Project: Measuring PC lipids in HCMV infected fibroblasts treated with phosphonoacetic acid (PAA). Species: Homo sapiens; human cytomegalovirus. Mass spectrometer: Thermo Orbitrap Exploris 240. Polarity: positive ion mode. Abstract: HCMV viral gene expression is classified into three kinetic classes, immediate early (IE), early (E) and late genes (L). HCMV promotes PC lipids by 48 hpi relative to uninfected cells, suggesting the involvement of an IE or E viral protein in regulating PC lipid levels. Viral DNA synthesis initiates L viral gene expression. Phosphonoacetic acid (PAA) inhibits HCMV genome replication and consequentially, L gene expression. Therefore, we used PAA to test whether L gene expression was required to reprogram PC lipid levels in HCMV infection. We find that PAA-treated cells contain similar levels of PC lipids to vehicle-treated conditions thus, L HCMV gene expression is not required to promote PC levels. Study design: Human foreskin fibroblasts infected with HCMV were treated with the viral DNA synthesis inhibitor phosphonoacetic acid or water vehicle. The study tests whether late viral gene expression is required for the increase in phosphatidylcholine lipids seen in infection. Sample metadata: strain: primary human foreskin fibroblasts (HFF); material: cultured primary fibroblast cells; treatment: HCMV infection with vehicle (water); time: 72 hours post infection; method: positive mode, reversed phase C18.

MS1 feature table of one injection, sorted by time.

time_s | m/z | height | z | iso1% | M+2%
1597 | 543.3402 | 6.6e4 | 2 | 104 | -
1597 | 501.4082 | 6.3e4 | - | - | -
1598 | 892.5414 | 1.8e5 | - | - | -
1598 | 309.2059 | 1.0e5 | - | - | -
1598 | 400.2481 | 9.7e4 | - | - | -
1598 | 937.5716 | 8.1e4 | - | - | -
1599 | 848.5155 | 1.6e5 | - | - | -
1599 | 760.4628 | 1.5e5 | 1 | 50 | -
1599 | 804.4889 | 1.5e5 | - | - | -
1599 | 573.8600 | 1.1e5 | - | - | -
1599 | 251.1641 | 1.0e5 | - | - | -
1599 | 477.3008 | 8.4e4 | - | - | -
1600 | 313.1434 | 3.2e5 | - | - | -
1600 | 716.4367 | 1.5e5 | 1 | 52 | -
1600 | 551.3451 | 1.1e5 | 2 | 69 | -
1600 | 617.3842 | 1.1e5 | - | - | -
1600 | 1084.6567 | 1.0e5 | - | - | -
1600 | 634.4522 | 9.6e4 | - | - | -
1600 | 386.2326 | 9.3e4 | - | - | -
1600 | 639.8992 | 8.3e4 | - | - | -
1600 | 529.4395 | 8.3e4 | - | - | -
1600 | 371.1625 | 7.0e4 | - | - | -
1601 | 491.3410 | 1.0e5 | - | - | -
1601 | 688.5202 | 7.6e4 | - | - | -
1601 | 625.2371 | 7.4e4 | - | - | -
1601 | 1041.6333 | 7.2e4 | - | - | -
1602 | 614.4832 | 2.8e5 | - | - | -
1602 | 462.3060 | 1.9e5 | - | - | -
1602 | 702.5360 | 1.3e5 | - | - | -
1602 | 644.4938 | 1.3e5 | - | - | -
1602 | 573.3585 | 1.2e5 | - | - | -
1602 | 500.3707 | 1.1e5 | - | - | -
1602 | 249.1849 | 9.6e4 | - | - | -
1602 | 273.1847 | 6.8e4 | - | - | -
1602 | 238.1671 | 6.1e4 | - | - | -
1602 | 584.3583 | 6.1e4 | - | - | -
1603 | 996.6046 | 1.7e5 | 1 | 70 | -
1603 | 399.2506 | 1.7e5 | - | - | -
1603 | 205.0859 | 1.6e5 | - | - | -
1603 | 372.2168 | 1.5e5 | - | - | -
1603 | 600.4678 | 1.2e5 | 1 | 60 | -
1603 | 402.3579 | 9.6e4 | - | - | -
1603 | 821.5027 | 9.6e4 | - | - | -
1603 | 495.4144 | 8.7e4 | - | - | -
1604 | 504.3529 | 3.0e5 | - | - | -
1604 | 425.2144 | 2.2e5 | - | - | -
1604 | 424.3631 | 1.4e5 | - | - | -
1604 | 529.3321 | 1.2e5 | - | - | -
1605 | 908.5515 | 2.2e5 | 1 | 68 | -
1605 | 428.3368 | 1.1e5 | - | - | -
1605 | 226.1995 | 1.1e5 | - | - | -
1605 | 1040.6306 | 1.0e5 | - | - | -
1605 | 590.4260 | 9.4e4 | - | - | -
1605 | 476.9063 | 8.5e4 | - | - | -
1605 | 445.1200 | 8.3e4 | - | - | -
1605 | 490.3888 | 8.1e4 | - | - | -
1605 | 236.1726 | 7.8e4 | - | - | -
1605 | 746.5633 | 7.3e4 | - | - | -
1605 | 678.4786 | 6.9e4 | - | - | -
1605 | 206.1903 | 6.4e4 | - | - | -
1606 | 403.2326 | 4.0e5 | 1 | 25 | -
1606 | 570.4573 | 3.7e5 | 1 | 37 | -
1606 | 864.5257 | 2.8e5 | 1 | 54 | -
1606 | 490.3372 | 2.3e5 | - | - | -
1606 | 658.5098 | 2.2e5 | - | - | -
1606 | 512.4154 | 2.1e5 | - | - | -
1606 | 228.2321 | 2.0e5 | - | - | -
1606 | 952.5776 | 1.8e5 | 1 | 62 | -
1606 | 329.1595 | 1.2e5 | - | - | -
1606 | 611.1850 | 1.1e5 | - | - | -
1606 | 628.8583 | 1.1e5 | - | - | -
1606 | 907.2611 | 1.0e5 | - | - | -
1606 | 314.1467 | 9.4e4 | - | - | -
1606 | 546.4001 | 7.9e4 | - | - | -
1606 | 402.2849 | 6.7e4 | - | - | -
1606 | 258.2425 | 6.6e4 | - | - | -
1607 | 556.4416 | 2.6e5 | 1 | 31 | -
1607 | 820.4991 | 1.7e5 | - | - | -
1607 | 677.5379 | 1.3e5 | - | - | -
1607 | 476.3215 | 1.2e5 | - | - | -
1607 | 615.4868 | 9.6e4 | - | - | -
1608 | 548.3860 | 2.5e5 | - | - | -
1608 | 505.3560 | 1.0e5 | - | - | -
1608 | 336.3262 | 9.7e4 | - | - | -
1608 | 426.2181 | 9.3e4 | - | - | -
1608 | 492.3235 | 8.6e4 | - | - | -
1608 | 536.1652 | 6.9e4 | - | - | -
1608 | 696.8462 | 6.7e4 | - | - | -
1609 | 526.4310 | 4.1e5 | 1 | 31 | -
1609 | 663.5223 | 2.9e5 | 1 | 45 | -
1609 | 822.5114 | 8.3e4 | - | - | -
1610 | 562.4016 | 7.1e5 | 1 | 42 | 12
1610 | 482.4049 | 4.6e5 | - | - | -
1610 | 534.3704 | 2.8e5 | - | - | -
1610 | 475.2970 | 2.4e5 | - | - | -
1610 | 468.3893 | 2.1e5 | - | - | -
1610 | 297.2188 | 1.6e5 | - | - | -
1610 | 732.4468 | 1.5e5 | - | - | -
1610 | 776.4733 | 1.4e5 | 1 | 48 | -
1610 | 649.5066 | 1.4e5 | - | - | -
